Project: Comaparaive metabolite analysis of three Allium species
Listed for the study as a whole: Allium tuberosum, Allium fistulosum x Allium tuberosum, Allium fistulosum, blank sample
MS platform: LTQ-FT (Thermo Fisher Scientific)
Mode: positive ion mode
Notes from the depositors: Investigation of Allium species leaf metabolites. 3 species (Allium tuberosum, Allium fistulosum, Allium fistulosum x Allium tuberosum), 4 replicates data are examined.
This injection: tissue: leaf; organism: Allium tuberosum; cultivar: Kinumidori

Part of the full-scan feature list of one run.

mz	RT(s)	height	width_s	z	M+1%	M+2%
607.232	3176	2.2e4	20	-	-	-
841.471	3178	1.1e5	21	1	54	-
608.254	3180	8.2e4	21	1	21	-
607.243	3182	3.8e4	22	-	-	-
608.349	3182	1.8e4	21	-	-	-
1213.667	3184	5.1e4	21	1	85	26
628.186	3184	2.8e4	25	-	-	-
1251.545	3184	2.3e4	22	-	-	-
607.232	3184	1.8e4	11	-	-	-
1213.710	3184	1.6e4	21	-	-	-
646.253	3186	2.7e4	13	-	-	-
607.261	3188	7.2e4	11	-	-	-
1139.723	3190	1.9e4	14	-	-	-
1123.723	3191	3.1e4	28	-	-	-
1218.583	3191	2.4e4	8	-	-	-
1215.528	3191	1.6e4	9	1	91	-
584.409	3193	2.3e4	17	-	-	-
599.468	3193	1.7e4	17	-	-	-
382.031	3194	2.3e4	23	-	-	-
797.167	3194	1.9e4	13	-	-	-
778.550	3196	2.9e4	13	-	-	-
235.183	3197	8.1e4	9	-	-	-
583.407	3197	5.1e4	20	1	40	-
584.430	3197	1.8e4	37	-	-	-
615.396	3199	2.6e4	11	1	40	-
1111.135	3199	2.1e4	15	-	-	-
1119.736	3199	1.5e4	21	-	-	-
565.407	3200	7.9e4	14	1	38	-
435.291	3201	3.4e4	13	-	-	-
661.414	3201	1.9e4	14	-	-	-
599.372	3203	6.7e4	12	1	32	-
537.142	3203	1.5e4	34	-	-	-
235.178	3204	6.4e4	40	-	-	-
583.427	3204	2.7e4	9	-	-	-
371.102	3204	2.2e4	40	-	-	-
668.180	3207	2.0e4	42	-	-	-
777.557	3208	7.2e4	21	1	43	-
808.600	3208	5.7e4	25	1	54	20
610.276	3208	4.2e4	26	-	-	-
1139.624	3208	3.6e4	12	1	70	33
847.611	3208	2.7e4	21	-	-	-
1152.592	3208	2.1e4	28	-	-	-
615.489	3208	2.0e4	6	-	-	-
1161.354	3208	2.0e4	14	1	64	-
685.191	3208	1.9e4	34	-	-	-
1132.748	3208	1.8e4	17	1	76	-
1087.334	3208	1.8e4	29	1	84	-
1014.312	3208	1.7e4	17	-	-	-
1154.590	3208	1.7e4	14	-	-	-
1000.296	3208	1.7e4	27	-	-	-
799.538	3210	4.0e4	18	1	47	-
381.037	3210	3.2e4	22	-	-	-
702.202	3210	2.3e4	23	1	57	-
813.377	3210	2.2e4	14	-	-	-
1124.726	3210	2.1e4	14	1	34	-
940.291	3210	1.9e4	15	-	-	-
1011.733	3210	1.9e4	11	-	-	-
555.185	3210	1.8e4	32	-	-	-
1385.839	3212	4.6e4	15	1	89	44
815.512	3212	3.1e4	25	1	52	-
861.510	3212	2.2e4	38	-	-	-
1142.667	3212	1.7e4	14	-	-	-
1185.308	3212	1.7e4	11	2	82	-
861.627	3212	1.7e4	12	-	-	-
796.530	3213	3.3e4	12	2	124	-
1139.699	3213	2.6e4	14	1	60	-
408.254	3213	2.6e4	15	2	57	-
794.565	3213	2.4e4	21	-	-	-
1198.699	3213	1.9e4	17	2	163	-
539.149	3213	1.8e4	19	-	-	-
639.405	3213	1.7e4	8	-	-	-
848.615	3213	1.7e4	17	-	-	-
864.627	3213	1.5e4	15	-	-	-
1072.318	3213	1.5e4	22	-	-	-
999.298	3215	1.6e4	26	-	-	-
615.490	3215	1.5e4	6	1	50	-
1086.333	3216	1.9e4	27	-	-	-
705.214	3216	1.8e4	43	-	-	-
649.413	3218	2.3e4	41	-	-	-
610.297	3218	1.8e4	13	-	-	-
599.345	3219	1.5e4	18	-	-	-
583.407	3221	3.5e4	16	1	48	-
583.427	3221	2.4e4	12	-	-	-
581.401	3221	1.6e4	15	-	-	-
565.407	3222	8.5e4	15	1	44	-
435.291	3222	4.5e4	16	1	38	-
615.419	3224	1.6e4	15	-	-	-
236.184	3225	1.1e5	10	-	-	-
381.037	3225	2.5e4	6	-	-	-
597.397	3225	1.9e4	16	-	-	-
1110.635	3227	2.4e4	18	2	133	-
565.396	3227	1.9e4	12	-	-	-
615.396	3230	3.0e4	26	1	39	-
1111.635	3230	2.2e4	18	-	-	-
799.539	3230	1.7e4	6	-	-	-
617.411	3233	4.3e4	11	1	51	-
655.380	3234	3.0e4	29	-	-	-
1086.333	3234	2.4e4	72	-	-	-
1160.353	3234	2.4e4	71	-	-	-
1119.737	3234	1.5e4	71	-	-	-
